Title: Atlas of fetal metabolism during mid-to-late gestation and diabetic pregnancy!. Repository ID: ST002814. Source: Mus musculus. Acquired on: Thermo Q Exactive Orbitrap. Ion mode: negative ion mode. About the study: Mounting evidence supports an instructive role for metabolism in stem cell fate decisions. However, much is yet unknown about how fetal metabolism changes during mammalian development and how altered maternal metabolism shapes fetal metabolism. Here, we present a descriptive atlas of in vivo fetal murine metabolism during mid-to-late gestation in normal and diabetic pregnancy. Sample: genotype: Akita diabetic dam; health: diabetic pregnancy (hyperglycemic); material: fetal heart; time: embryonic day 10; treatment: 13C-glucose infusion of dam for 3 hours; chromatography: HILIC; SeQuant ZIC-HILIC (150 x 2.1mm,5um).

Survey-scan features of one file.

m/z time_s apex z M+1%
234.914 604 7.5e4 - -
118.998 604 7.1e4 - -
111.019 604 5.4e4 - -
165.030 604 5.4e4 - -
186.015 604 5.4e4 - -
179.010 604 5.3e4 - -
281.071 604 3.3e4 - -
356.899 604 2.9e4 - -
325.066 604 2.7e4 - -
134.925 604 2.6e4 - -
232.953 604 2.5e4 - -
235.046 604 2.0e4 - -
243.088 604 2.0e4 - -
184.061 604 1.9e4 - -
278.891 604 1.9e4 - -
286.969 604 1.5e4 - -
164.035 604 1.5e4 - -
224.032 604 1.3e4 - -
204.005 604 1.2e4 - -
288.084 607 2.6e5 1 13
118.951 607 1.9e5 - -
158.943 607 1.3e5 - -
192.919 607 7.1e4 - -
224.916 607 6.7e4 - -
387.045 607 5.9e4 - -
224.020 607 5.7e4 - -
176.942 607 5.7e4 - -
182.930 607 5.3e4 - -
180.952 607 5.1e4 - -
260.893 607 4.8e4 - -
286.014 607 4.4e4 - -
297.153 607 3.7e4 - -
643.118 607 3.1e4 - -
214.939 607 2.3e4 - -
140.071 607 2.2e4 - -
120.019 607 2.0e4 - -
316.888 607 2.0e4 - -
167.944 607 1.9e4 - -
338.887 607 1.8e4 - -
230.905 607 1.8e4 - -
118.050 607 1.7e4 - -
213.015 607 1.5e4 - -
242.914 607 1.3e4 - -
134.972 607 1.3e4 - -
146.045 611 2.7e5 - -
190.035 611 2.6e5 - -
182.009 611 2.2e5 1 8
172.957 611 2.1e5 - -
271.058 611 1.5e5 - -
136.961 611 1.0e5 - -
152.926 611 9.3e4 - -
168.981 611 8.5e4 - -
136.949 611 8.2e4 - -
223.000 611 8.0e4 - -
196.929 611 6.6e4 - -
217.072 611 5.0e4 - -
188.939 611 4.8e4 - -
140.977 611 3.7e4 - -
259.013 611 3.6e4 - -
174.917 611 3.0e4 - -
154.947 611 2.9e4 - -
149.008 611 2.9e4 - -
249.016 611 2.9e4 - -
173.957 611 2.7e4 - -
222.915 611 2.7e4 - -
236.922 611 2.6e4 - -
258.892 611 2.5e4 - -
405.129 611 2.2e4 - -
251.056 611 2.1e4 - -
336.899 611 1.9e4 - -
307.996 611 1.9e4 - -
328.926 611 1.9e4 - -
180.958 611 1.9e4 - -
240.890 611 1.7e4 - -
174.954 611 1.7e4 - -
228.932 611 1.6e4 - -
274.907 611 1.6e4 - -
300.903 611 1.5e4 - -
298.878 611 1.5e4 - -
269.249 611 1.4e4 - -
338.870 611 1.3e4 - -
338.067 615 3.4e5 1 10
307.152 615 1.6e5 1 16
182.899 615 1.2e5 - -
154.014 615 3.1e4 - -
138.941 615 2.2e4 - -
94.955 615 2.0e4 - -
204.913 615 2.0e4 - -
220.936 615 1.8e4 - -
206.950 615 1.4e4 - -
262.954 618 3.3e5 - -
340.931 618 9.1e4 - -
236.024 618 8.8e4 - -
374.952 618 8.0e4 - -
165.040 618 5.4e4 - -
313.005 618 4.3e4 - -
452.930 618 2.6e4 - -
264.951 618 2.3e4 - -
250.000 618 2.1e4 - -
390.982 618 1.8e4 - -
116.906 618 1.4e4 - -
156.004 622 2.2e5 - -
182.988 622 9.9e4 - -
655.111 622 5.5e4 - -
112.014 622 5.5e4 - -
649.097 622 5.2e4 - -
254.982 622 4.5e4 - -
753.084 622 4.2e4 - -
230.929 622 4.1e4 - -
328.906 622 2.6e4 - -
306.912 622 2.2e4 - -
669.062 622 1.8e4 - -
222.968 622 1.5e4 - -
85.003 622 1.3e4 - -
633.128 625 3.8e5 1 24
209.976 625 1.8e5 - -
208.947 625 1.6e5 - -
731.103 625 1.4e5 1 25
588.076 625 1.4e5 1 28
88.964 625 1.4e5 - -
88.996 625 1.3e5 - -
228.921 625 1.2e5 - -
300.076 625 9.5e4 - -
128.967 625 8.3e4 - -
150.962 625 7.8e4 - -
182.974 625 7.7e4 - -
88.989 625 6.8e4 - -
132.994 625 6.0e4 - -
365.931 625 5.5e4 - -
306.925 625 5.4e4 - -
128.980 625 5.2e4 - -
198.015 625 5.1e4 - -
312.964 625 4.9e4 - -
99.988 625 4.9e4 - -
112.987 625 4.6e4 - -
88.993 625 4.5e4 - -
88.983 625 4.4e4 - -
306.067 625 4.4e4 - -
154.025 625 4.1e4 - -
184.893 625 3.9e4 - -
138.987 625 3.7e4 - -
444.905 625 3.6e4 - -
286.925 625 3.5e4 - -
142.980 625 3.4e4 - -
667.066 625 3.4e4 - -
184.937 625 3.4e4 - -
211.971 625 2.9e4 - -
168.960 625 2.4e4 - -
278.032 625 2.2e4 - -
851.056 625 1.9e4 - -
246.894 625 1.9e4 - -
93.017 625 1.7e4 - -
216.934 625 1.4e4 - -
293.534 625 1.4e4 - -
709.118 628 2.6e5 1 28
270.940 628 2.4e5 - -
287.954 628 2.3e5 - -
366.927 628 2.1e5 1 17
220.940 628 1.8e5 - -
169.985 628 1.1e5 - -
289.949 628 9.5e4 - -
290.947 628 9.5e4 - -
256.971 628 8.7e4 - -
348.917 628 8.3e4 - -
144.945 628 7.7e4 - -
269.943 628 5.8e4 - -
610.114 628 5.5e4 - -
202.941 628 4.9e4 - -
224.911 628 4.1e4 - -
178.983 628 4.1e4 - -
298.964 628 3.6e4 - -
184.952 628 3.5e4 - -
244.953 628 3.2e4 - -
126.943 628 2.9e4 - -
320.914 628 2.8e4 - -
203.056 628 2.7e4 - -
201.040 628 2.6e4 - -
392.924 628 2.5e4 - -
150.988 628 1.6e4 - -
184.944 628 1.6e4 - -
221.182 628 1.2e4 - -
208.937 631 3.7e5 - -
368.969 631 1.6e5 - -
88.978 631 1.4e5 - -
89.009 631 1.1e5 - -
298.918 631 6.7e4 - -
261.073 631 5.6e4 - -
88.996 631 5.5e4 - -
314.897 631 4.7e4 - -
184.933 631 4.1e4 - -
328.896 631 3.6e4 - -
246.062 631 3.1e4 - -
306.902 631 3.1e4 - -
182.977 631 2.6e4 - -
314.947 631 2.5e4 - -
180.981 631 2.2e4 - -
94.969 631 1.9e4 - -
296.260 631 1.4e4 - -
298.954 635 2.4e5 - -
807.082 635 5.2e4 - -
328.887 635 4.2e4 - -
186.955 635 3.8e4 - -
230.919 635 3.4e4 - -
247.057 635 3.1e4 - -
88.975 635 2.5e4 - -
198.004 635 2.0e4 - -
306.999 635 2.0e4 - -
194.951 635 1.6e4 - -
773.199 635 1.4e4 - -
261.150 635 1.3e4 - -
314.877 638 3.5e5 - -
336.859 638 2.6e5 - -
195.927 638 2.3e5 - -
308.048 638 1.6e5 - -
232.883 638 1.5e5 - -
96.984 638 1.4e5 - -
183.029 638 1.3e5 - -
218.905 638 1.3e5 - -
236.938 638 1.0e5 - -
330.842 638 1.0e5 - -
314.865 638 1.0e5 - -
98.963 638 1.0e5 - -
254.895 638 9.9e4 - -
176.916 638 9.5e4 - -
97.958 638 8.8e4 - -
254.904 638 8.2e4 - -
406.015 638 8.2e4 - -
434.824 638 7.7e4 - -
96.970 638 7.6e4 - -
96.956 638 7.3e4 - -
96.933 638 7.1e4 - -
352.833 638 6.5e4 - -
96.962 638 6.5e4 - -
330.852 638 5.8e4 - -
412.841 638 5.4e4 - -
232.875 638 5.2e4 - -
79.956 638 4.8e4 - -
316.872 638 4.6e4 - -
96.947 638 4.5e4 - -
185.027 638 4.3e4 - -
136.952 638 3.7e4 - -
374.900 638 3.6e4 - -
427.996 638 3.3e4 - -
198.927 638 2.7e4 - -
294.887 638 2.7e4 - -
356.889 638 2.3e4 - -
96.952 638 2.3e4 - -
412.854 638 2.1e4 - -
328.875 638 1.9e4 - -
128.071 638 1.6e4 - -
156.939 638 1.6e4 - -
142.087 638 1.5e4 - -
143.012 638 1.5e4 - -
118.903 638 1.4e4 - -
330.862 638 1.3e4 - -
174.937 641 3.8e5 - -
182.992 641 1.2e5 - -
182.955 641 1.1e5 - -
238.892 641 9.2e4 - -
152.917 641 8.4e4 - -
136.939 641 8.3e4 - -
395.088 641 6.5e4 - -
216.897 641 6.3e4 - -
134.915 641 5.3e4 - -
296.922 641 4.6e4 - -
218.944 641 4.5e4 - -
272.915 641 4.3e4 - -
314.887 641 4.3e4 - -
238.879 641 4.2e4 - -
184.990 641 3.8e4 - -
184.952 641 3.3e4 - -
218.913 641 3.1e4 - -
254.857 641 3.0e4 - -
358.840 641 2.9e4 - -
180.942 641 2.8e4 - -
217.909 641 2.7e4 - -
434.837 641 2.6e4 - -
175.937 641 2.5e4 - -
137.940 641 2.5e4 - -
120.937 641 2.0e4 - -
338.863 641 1.6e4 - -
286.004 641 1.6e4 - -
172.097 641 1.6e4 - -
226.954 641 1.3e4 - -
216.919 645 1.8e5 - -
111.008 645 1.6e5 - -
182.937 645 1.3e5 - -
85.028 645 1.2e5 - -
336.869 645 8.6e4 - -
192.910 645 4.1e4 - -
222.016 645 4.0e4 - -
254.866 645 4.0e4 - -
260.874 645 3.3e4 - -
112.011 645 3.1e4 - -
330.030 645 2.7e4 - -
174.908 645 2.7e4 - -
288.988 645 2.6e4 - -
352.843 645 2.5e4 - -
358.850 645 2.2e4 - -
86.024 645 2.2e4 - -
312.894 645 2.1e4 - -
214.917 645 1.9e4 - -
166.066 645 1.8e4 - -
236.174 645 1.5e4 - -
166.998 645 1.4e4 - -
119.034 645 1.3e4 - -
270.926 648 3.4e5 - -
158.934 648 1.1e5 - -
252.915 648 1.0e5 - -
348.903 648 8.4e4 - -
262.954 648 7.2e4 - -
238.901 648 6.8e4 - -
254.991 648 5.2e4 - -
282.029 648 4.8e4 - -
176.932 648 4.6e4 - -
271.925 648 3.3e4 - -
158.009 648 3.0e4 - -
482.962 648 3.0e4 - -
163.014 648 3.0e4 - -
234.005 648 2.9e4 - -
254.876 648 2.6e4 - -
290.968 648 2.1e4 - -
294.896 648 1.7e4 - -
242.905 648 1.7e4 - -
258.882 648 1.5e4 - -
172.948 648 1.5e4 - -
189.040 651 1.5e5 - -
155.009 651 1.1e5 - -
224.020 651 4.0e4 - -
124.006 651 3.8e4 - -
206.997 651 3.5e4 - -
187.024 651 2.8e4 - -
260.883 651 2.1e4 - -
236.912 651 2.1e4 - -
237.041 651 2.0e4 - -
417.236 651 1.5e4 - -
217.035 651 1.5e4 - -
238.036 651 1.2e4 - -
182.939 655 7.0e4 - -
262.057 655 4.1e4 - -
354.061 655 3.9e4 - -
189.124 655 3.2e4 - -
139.006 655 2.3e4 - -
155.020 655 2.0e4 - -
238.889 655 1.7e4 - -
366.027 655 1.6e4 - -
136.014 658 3.2e5 1 4
174.946 658 1.5e5 - -
157.014 658 6.3e4 - -
604.071 658 4.6e4 1 33
252.925 658 4.4e4 - -
176.936 658 3.5e4 - -
181.014 658 2.4e4 - -
180.005 658 2.4e4 - -
234.914 658 1.7e4 - -
184.061 658 1.4e4 - -
296.009 658 1.4e4 - -
182.897 662 9.3e4 - -
170.996 662 8.2e4 - -
308.058 662 8.0e4 - -
305.048 662 7.4e4 - -
235.954 662 6.2e4 - -
196.929 662 4.7e4 - -
354.044 662 3.8e4 - -
137.027 662 2.9e4 - -
154.014 662 2.5e4 - -
411.090 662 2.1e4 - -
343.064 662 2.0e4 - -
205.051 662 2.0e4 - -
227.071 662 1.8e4 - -
220.900 662 1.7e4 - -
276.896 662 1.7e4 - -
215.065 662 1.5e4 - -
203.020 662 1.3e4 - -
131.082 665 3.3e5 1 5
158.943 665 1.2e5 - -
232.925 665 9.2e4 - -
183.028 665 9.1e4 - -
216.928 665 8.7e4 - -
94.992 665 7.7e4 - -
251.042 665 5.2e4 - -
154.965 665 4.4e4 - -
171.074 665 3.1e4 - -
189.073 665 2.9e4 - -
236.922 665 2.8e4 - -
179.009 665 2.6e4 - -
285.155 665 2.0e4 - -
94.969 665 1.9e4 - -
313.932 665 1.8e4 - -
271.023 665 1.7e4 - -
314.906 665 1.7e4 - -
307.996 665 1.6e4 - -
251.029 665 1.5e4 - -
273.024 665 1.5e4 - -
205.035 665 1.5e4 - -
229.066 665 1.3e4 - -
183.004 669 3.9e5 1 7
139.014 669 3.6e5 - -
304.079 669 1.0e5 - -
154.947 669 9.6e4 - -
